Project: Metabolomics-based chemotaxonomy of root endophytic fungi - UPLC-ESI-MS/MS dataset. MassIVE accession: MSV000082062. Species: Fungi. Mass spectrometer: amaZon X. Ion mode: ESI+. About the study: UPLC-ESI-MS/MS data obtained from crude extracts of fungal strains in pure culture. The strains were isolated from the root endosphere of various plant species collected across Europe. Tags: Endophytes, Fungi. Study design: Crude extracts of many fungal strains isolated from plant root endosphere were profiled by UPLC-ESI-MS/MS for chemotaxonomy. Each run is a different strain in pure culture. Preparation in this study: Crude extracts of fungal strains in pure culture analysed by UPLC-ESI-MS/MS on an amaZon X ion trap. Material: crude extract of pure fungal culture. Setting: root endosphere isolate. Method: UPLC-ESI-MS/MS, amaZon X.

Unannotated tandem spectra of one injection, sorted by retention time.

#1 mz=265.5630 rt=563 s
mz 107.111 intensity 32
mz 121.119 intensity 46
mz 135.103 intensity 68
mz 149.092 intensity 49
mz 153.046 intensity 38
mz 167.054 intensity 96
mz 177.072 intensity 68
mz 191.059 intensity 42
mz 194.078 intensity 100
mz 195.022 intensity 64

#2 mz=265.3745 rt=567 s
mz 121.050 intensity 49
mz 135.076 intensity 68
mz 149.160 intensity 40
mz 153.010 intensity 47
mz 155.049 intensity 34
mz 167.026 intensity 100
mz 177.095 intensity 54
mz 191.057 intensity 82
mz 194.037 intensity 88
mz 194.987 intensity 64

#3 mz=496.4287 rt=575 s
mz 236.129 intensity 13
mz 478.346 intensity 100
mz 479.272 intensity 34
mz 480.292 intensity 5

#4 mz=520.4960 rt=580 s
mz 184.033 intensity 100
mz 185.087 intensity 6
mz 502.259 intensity 73
mz 503.335 intensity 16

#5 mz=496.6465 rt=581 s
mz 236.101 intensity 11
mz 478.295 intensity 100
mz 479.305 intensity 25
mz 480.314 intensity 5

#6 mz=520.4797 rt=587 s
mz 184.029 intensity 100
mz 415.234 intensity 21
mz 416.264 intensity 20
mz 431.262 intensity 78
mz 432.235 intensity 83
mz 433.249 intensity 13
mz 459.209 intensity 15
mz 460.235 intensity 11
mz 502.244 intensity 98
mz 503.261 intensity 39

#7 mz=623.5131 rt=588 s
mz 369.126 intensity 44
mz 423.231 intensity 100
mz 477.262 intensity 38
mz 478.207 intensity 26
mz 495.146 intensity 40
mz 496.357 intensity 26
mz 551.146 intensity 100
mz 569.143 intensity 87
mz 570.177 intensity 41
mz 604.170 intensity 26

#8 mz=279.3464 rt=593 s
mz 121.124 intensity 31
mz 135.089 intensity 24
mz 145.107 intensity 16
mz 149.116 intensity 32
mz 159.089 intensity 16
mz 177.050 intensity 36
mz 181.054 intensity 17
mz 191.106 intensity 27
mz 208.071 intensity 100
mz 209.106 intensity 24

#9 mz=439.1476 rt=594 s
mz 265.126 intensity 12
mz 267.146 intensity 46
mz 283.155 intensity 100
mz 284.113 intensity 42
mz 285.136 intensity 43
mz 403.201 intensity 34
mz 419.210 intensity 11
mz 421.259 intensity 54
mz 422.211 intensity 20
mz 423.151 intensity 15

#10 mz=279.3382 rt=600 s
mz 121.119 intensity 36
mz 135.093 intensity 30
mz 149.104 intensity 45
mz 167.054 intensity 12
mz 177.036 intensity 40
mz 181.062 intensity 22
mz 191.098 intensity 28
mz 205.042 intensity 12
mz 208.056 intensity 100
mz 209.028 intensity 20

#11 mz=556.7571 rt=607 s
mz 279.144 intensity 100
mz 280.157 intensity 10
mz 538.275 intensity 12
mz 539.276 intensity 14
mz 540.189 intensity 5

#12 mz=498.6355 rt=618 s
mz 236.126 intensity 10
mz 480.335 intensity 100
mz 481.308 intensity 33
mz 482.278 intensity 5

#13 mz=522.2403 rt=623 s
mz 184.027 intensity 100
mz 185.070 intensity 9
mz 417.268 intensity 27
mz 418.280 intensity 7
mz 433.223 intensity 94
mz 434.258 intensity 31
mz 461.246 intensity 11
mz 462.174 intensity 9
mz 504.316 intensity 77
mz 505.318 intensity 19

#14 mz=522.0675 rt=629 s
mz 184.046 intensity 31
mz 433.297 intensity 6
mz 504.313 intensity 100
mz 505.253 intensity 28

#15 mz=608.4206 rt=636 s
mz 478.341 intensity 47
mz 479.335 intensity 17
mz 480.335 intensity 6
mz 496.301 intensity 100
mz 497.322 intensity 33
mz 498.348 intensity 9

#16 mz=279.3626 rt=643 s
mz 121.097 intensity 10
mz 139.082 intensity 12
mz 167.019 intensity 10
mz 169.038 intensity 10
mz 173.144 intensity 13
mz 177.080 intensity 13
mz 181.086 intensity 31
mz 207.042 intensity 17
mz 208.107 intensity 100
mz 209.163 intensity 29

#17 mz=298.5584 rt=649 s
mz 137.084 intensity 6
mz 173.024 intensity 6
mz 180.040 intensity 11
mz 183.219 intensity 9
mz 209.053 intensity 7
mz 225.084 intensity 6
mz 261.201 intensity 20
mz 262.312 intensity 7
mz 279.206 intensity 100
mz 280.140 intensity 36

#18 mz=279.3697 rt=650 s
mz 135.104 intensity 20
mz 137.063 intensity 10
mz 149.067 intensity 31
mz 159.103 intensity 11
mz 173.081 intensity 13
mz 177.052 intensity 27
mz 181.063 intensity 31
mz 191.080 intensity 12
mz 208.090 intensity 100
mz 209.032 intensity 44

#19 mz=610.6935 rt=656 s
mz 236.159 intensity 5
mz 480.320 intensity 52
mz 481.376 intensity 15
mz 482.325 intensity 4
mz 498.337 intensity 100
mz 499.332 intensity 29
mz 500.337 intensity 5

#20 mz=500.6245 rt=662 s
mz 236.128 intensity 11
mz 482.351 intensity 100
mz 483.319 intensity 35
mz 484.320 intensity 6

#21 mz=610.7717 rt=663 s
mz 480.352 intensity 35
mz 481.375 intensity 13
mz 498.318 intensity 100
mz 499.308 intensity 33
mz 500.366 intensity 4

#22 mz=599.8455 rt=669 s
mz 309.260 intensity 9
mz 336.077 intensity 6
mz 393.205 intensity 9
mz 406.163 intensity 7
mz 470.233 intensity 6
mz 539.132 intensity 8
mz 580.252 intensity 13
mz 581.314 intensity 100
mz 582.332 intensity 40
mz 583.338 intensity 21

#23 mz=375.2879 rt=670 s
mz 157.061 intensity 62
mz 159.124 intensity 100
mz 209.101 intensity 24
mz 211.117 intensity 31
mz 249.111 intensity 47
mz 251.134 intensity 32
mz 277.203 intensity 27
mz 291.115 intensity 32
mz 303.183 intensity 34
mz 358.190 intensity 62

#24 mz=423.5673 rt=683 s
mz 209.088 intensity 8
mz 211.099 intensity 42
mz 212.128 intensity 8
mz 225.078 intensity 14
mz 267.120 intensity 12
mz 268.110 intensity 100
mz 269.117 intensity 85
mz 270.131 intensity 15
mz 405.221 intensity 12
mz 407.170 intensity 8

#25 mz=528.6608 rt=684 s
mz 154.048 intensity 6
mz 172.078 intensity 6
mz 255.130 intensity 7
mz 273.089 intensity 20
mz 274.022 intensity 5
mz 473.272 intensity 5
mz 509.214 intensity 5
mz 510.343 intensity 100
mz 511.328 intensity 75
mz 512.241 intensity 6

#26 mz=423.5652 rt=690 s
mz 211.087 intensity 30
mz 267.143 intensity 17
mz 268.138 intensity 100
mz 269.127 intensity 83
mz 377.244 intensity 16
mz 379.292 intensity 12
mz 387.241 intensity 19
mz 405.217 intensity 45
mz 406.167 intensity 11
mz 407.238 intensity 29

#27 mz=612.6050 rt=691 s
mz 482.363 intensity 48
mz 483.352 intensity 18
mz 500.325 intensity 100
mz 501.348 intensity 35

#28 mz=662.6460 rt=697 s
mz 218.058 intensity 9
mz 336.142 intensity 80
mz 337.120 intensity 18
mz 354.147 intensity 7
mz 449.198 intensity 34
mz 450.200 intensity 7
mz 549.214 intensity 100
mz 550.219 intensity 19

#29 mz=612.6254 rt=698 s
mz 482.378 intensity 40
mz 483.354 intensity 11
mz 500.309 intensity 100
mz 501.328 intensity 31

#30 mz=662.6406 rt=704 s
mz 336.140 intensity 77
mz 337.072 intensity 20
mz 354.103 intensity 12
mz 449.184 intensity 34
mz 450.192 intensity 9
mz 549.212 intensity 100
mz 550.261 intensity 19
mz 551.231 intensity 14
mz 643.392 intensity 12
mz 644.288 intensity 11

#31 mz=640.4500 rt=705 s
mz 196.080 intensity 57
mz 214.117 intensity 40
mz 377.202 intensity 28
mz 427.184 intensity 18
mz 483.341 intensity 33
mz 527.197 intensity 28
mz 620.371 intensity 57
mz 621.277 intensity 100
mz 622.370 intensity 63
mz 623.264 intensity 34

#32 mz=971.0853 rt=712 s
mz 716.513 intensity 7
mz 772.470 intensity 6
mz 773.465 intensity 6
mz 829.544 intensity 20
mz 830.612 intensity 6
mz 885.501 intensity 10
mz 942.629 intensity 100
mz 943.583 intensity 42
mz 944.561 intensity 13
mz 952.584 intensity 7

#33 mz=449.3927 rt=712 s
mz 381.713 intensity 6
mz 404.263 intensity 19
mz 405.140 intensity 6
mz 413.111 intensity 13
mz 417.120 intensity 7
mz 430.310 intensity 12
mz 431.230 intensity 85
mz 432.300 intensity 22
mz 433.202 intensity 100
mz 440.334 intensity 6

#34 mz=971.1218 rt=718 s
mz 772.490 intensity 8
mz 773.503 intensity 6
mz 829.551 intensity 18
mz 830.571 intensity 12
mz 857.529 intensity 7
mz 885.519 intensity 10
mz 886.547 intensity 6
mz 942.615 intensity 100
mz 943.564 intensity 51
mz 944.600 intensity 13

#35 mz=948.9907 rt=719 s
mz 326.222 intensity 15
mz 623.345 intensity 64
mz 624.337 intensity 13
mz 736.427 intensity 21
mz 835.501 intensity 100
mz 836.468 intensity 29
mz 849.537 intensity 55
mz 850.512 intensity 26
mz 920.606 intensity 29
mz 921.558 intensity 16

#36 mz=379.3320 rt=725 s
mz 145.075 intensity 37
mz 157.098 intensity 19
mz 199.129 intensity 33
mz 213.168 intensity 19
mz 253.131 intensity 100
mz 281.168 intensity 28
mz 293.205 intensity 22
mz 295.215 intensity 82
mz 309.218 intensity 76
mz 323.227 intensity 24

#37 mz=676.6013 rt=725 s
mz 218.075 intensity 13
mz 336.130 intensity 90
mz 337.160 intensity 19
mz 350.155 intensity 48
mz 354.145 intensity 12
mz 463.175 intensity 30
mz 549.215 intensity 50
mz 550.221 intensity 13
mz 563.227 intensity 100
mz 564.189 intensity 26

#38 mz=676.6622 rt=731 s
mz 218.099 intensity 9
mz 336.126 intensity 95
mz 337.140 intensity 23
mz 350.147 intensity 40
mz 354.179 intensity 9
mz 449.200 intensity 20
mz 463.208 intensity 38
mz 549.223 intensity 55
mz 563.218 intensity 100
mz 564.216 intensity 24

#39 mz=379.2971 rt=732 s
mz 142.122 intensity 16
mz 157.131 intensity 73
mz 159.109 intensity 95
mz 160.128 intensity 16
mz 171.115 intensity 100
mz 197.125 intensity 44
mz 211.073 intensity 17
mz 251.118 intensity 41
mz 253.153 intensity 66
mz 293.190 intensity 51

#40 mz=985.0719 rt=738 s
mz 730.442 intensity 12
mz 786.404 intensity 6
mz 843.544 intensity 16
mz 844.469 intensity 11
mz 870.566 intensity 6
mz 871.589 intensity 9
mz 899.585 intensity 12
mz 956.635 intensity 100
mz 957.601 intensity 50
mz 958.578 intensity 13

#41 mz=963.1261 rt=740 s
mz 340.193 intensity 13
mz 510.272 intensity 11
mz 566.360 intensity 8
mz 623.360 intensity 36
mz 624.347 intensity 11
mz 736.421 intensity 17
mz 849.537 intensity 100
mz 850.494 intensity 44
mz 934.649 intensity 16
mz 935.595 intensity 9

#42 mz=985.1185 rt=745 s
mz 730.417 intensity 6
mz 786.543 intensity 7
mz 843.502 intensity 22
mz 844.585 intensity 7
mz 853.569 intensity 5
mz 871.494 intensity 7
mz 956.639 intensity 100
mz 957.627 intensity 51
mz 958.599 intensity 10
mz 966.626 intensity 5

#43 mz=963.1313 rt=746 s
mz 340.228 intensity 21
mz 623.313 intensity 32
mz 637.354 intensity 28
mz 750.512 intensity 21
mz 849.509 intensity 100
mz 850.492 intensity 44
mz 863.547 intensity 41
mz 864.525 intensity 18
mz 934.602 intensity 32
mz 935.598 intensity 16

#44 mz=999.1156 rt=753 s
mz 744.532 intensity 5
mz 800.522 intensity 10
mz 857.604 intensity 19
mz 858.515 intensity 8
mz 884.541 intensity 7
mz 885.550 intensity 8
mz 970.654 intensity 100
mz 971.600 intensity 62
mz 972.634 intensity 18
mz 980.586 intensity 7

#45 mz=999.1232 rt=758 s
mz 744.497 intensity 8
mz 800.550 intensity 9
mz 857.553 intensity 15
mz 858.576 intensity 13
mz 884.561 intensity 7
mz 885.625 intensity 7
mz 913.548 intensity 7
mz 970.662 intensity 100
mz 971.598 intensity 57
mz 972.596 intensity 14

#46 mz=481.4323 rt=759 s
mz 340.132 intensity 10
mz 355.163 intensity 100
mz 356.102 intensity 14
mz 357.198 intensity 19
mz 371.251 intensity 11
mz 425.268 intensity 9
mz 435.280 intensity 20
mz 436.324 intensity 10
mz 464.239 intensity 14
mz 465.225 intensity 40

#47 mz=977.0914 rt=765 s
mz 354.234 intensity 16
mz 510.295 intensity 10
mz 623.367 intensity 14
mz 637.348 intensity 31
mz 638.352 intensity 11
mz 750.445 intensity 20
mz 863.521 intensity 100
mz 864.462 intensity 46
mz 948.595 intensity 21
mz 949.631 intensity 12

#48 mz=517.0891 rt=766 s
mz 361.175 intensity 100
mz 362.146 intensity 44
mz 382.690 intensity 43
mz 418.224 intensity 36
mz 446.257 intensity 29
mz 474.214 intensity 40
mz 494.226 intensity 26
mz 502.730 intensity 30
mz 506.697 intensity 41
mz 507.687 intensity 60

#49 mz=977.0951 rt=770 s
mz 354.258 intensity 22
mz 510.279 intensity 11
mz 623.356 intensity 10
mz 637.348 intensity 31
mz 638.363 intensity 11
mz 750.444 intensity 18
mz 863.527 intensity 100
mz 864.528 intensity 42
mz 948.595 intensity 20
mz 949.598 intensity 9

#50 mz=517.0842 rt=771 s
mz 361.172 intensity 80
mz 362.188 intensity 74
mz 389.663 intensity 47
mz 391.149 intensity 40
mz 460.231 intensity 50
mz 487.215 intensity 42
mz 502.707 intensity 74
mz 506.711 intensity 38
mz 507.741 intensity 40
mz 508.689 intensity 100

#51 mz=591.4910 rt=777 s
mz 411.333 intensity 100
mz 412.328 intensity 33
mz 429.349 intensity 23
mz 430.356 intensity 4
mz 553.311 intensity 18
mz 554.351 intensity 24
mz 555.301 intensity 5
mz 573.254 intensity 10
mz 574.298 intensity 6

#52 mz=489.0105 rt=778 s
mz 156.094 intensity 17
mz 227.191 intensity 19
mz 241.145 intensity 95
mz 340.238 intensity 22
mz 354.282 intensity 29
mz 375.737 intensity 18
mz 432.244 intensity 100
mz 432.737 intensity 33
mz 453.189 intensity 39
mz 469.334 intensity 18

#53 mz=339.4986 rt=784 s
mz 185.113 intensity 6
mz 199.110 intensity 5
mz 213.136 intensity 7
mz 241.215 intensity 7
mz 255.220 intensity 11
mz 269.090 intensity 5
mz 303.303 intensity 34
mz 304.287 intensity 7
mz 321.284 intensity 100
mz 322.279 intensity 24

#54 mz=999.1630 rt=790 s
mz 744.474 intensity 9
mz 800.545 intensity 8
mz 857.536 intensity 16
mz 858.586 intensity 8
mz 884.589 intensity 9
mz 885.544 intensity 10
mz 913.622 intensity 7
mz 970.660 intensity 100
mz 971.592 intensity 49
mz 972.627 intensity 13

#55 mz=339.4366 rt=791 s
mz 169.142 intensity 12
mz 213.111 intensity 17
mz 214.084 intensity 8
mz 255.237 intensity 13
mz 279.034 intensity 10
mz 297.270 intensity 9
mz 302.741 intensity 8
mz 303.277 intensity 18
mz 321.258 intensity 100
mz 322.279 intensity 22

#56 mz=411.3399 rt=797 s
mz 173.090 intensity 6
mz 191.079 intensity 18
mz 213.117 intensity 6
mz 267.110 intensity 8
mz 269.148 intensity 7
mz 285.182 intensity 7
mz 369.213 intensity 5
mz 391.259 intensity 7
mz 393.253 intensity 100
mz 394.246 intensity 24

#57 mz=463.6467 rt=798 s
mz 353.203 intensity 10
mz 355.179 intensity 100
mz 356.135 intensity 18
mz 357.197 intensity 12
mz 393.233 intensity 10
mz 417.281 intensity 11
mz 444.256 intensity 12
mz 445.200 intensity 20
mz 446.277 intensity 22
mz 447.187 intensity 9

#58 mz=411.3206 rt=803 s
mz 191.002 intensity 14
mz 239.096 intensity 6
mz 267.126 intensity 13
mz 269.171 intensity 12
mz 281.263 intensity 8
mz 323.261 intensity 7
mz 391.228 intensity 12
mz 392.283 intensity 13
mz 393.260 intensity 100
mz 394.217 intensity 23

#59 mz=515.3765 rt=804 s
mz 395.263 intensity 100
mz 396.291 intensity 20
mz 397.261 intensity 4
mz 435.224 intensity 30
mz 436.285 intensity 8
mz 479.206 intensity 5
mz 507.277 intensity 10

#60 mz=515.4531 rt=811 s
mz 395.279 intensity 45
mz 423.492 intensity 61
mz 435.290 intensity 100
mz 436.331 intensity 40
mz 478.255 intensity 39
mz 479.126 intensity 45
mz 496.255 intensity 48
mz 497.332 intensity 92
mz 498.353 intensity 87
mz 499.445 intensity 34
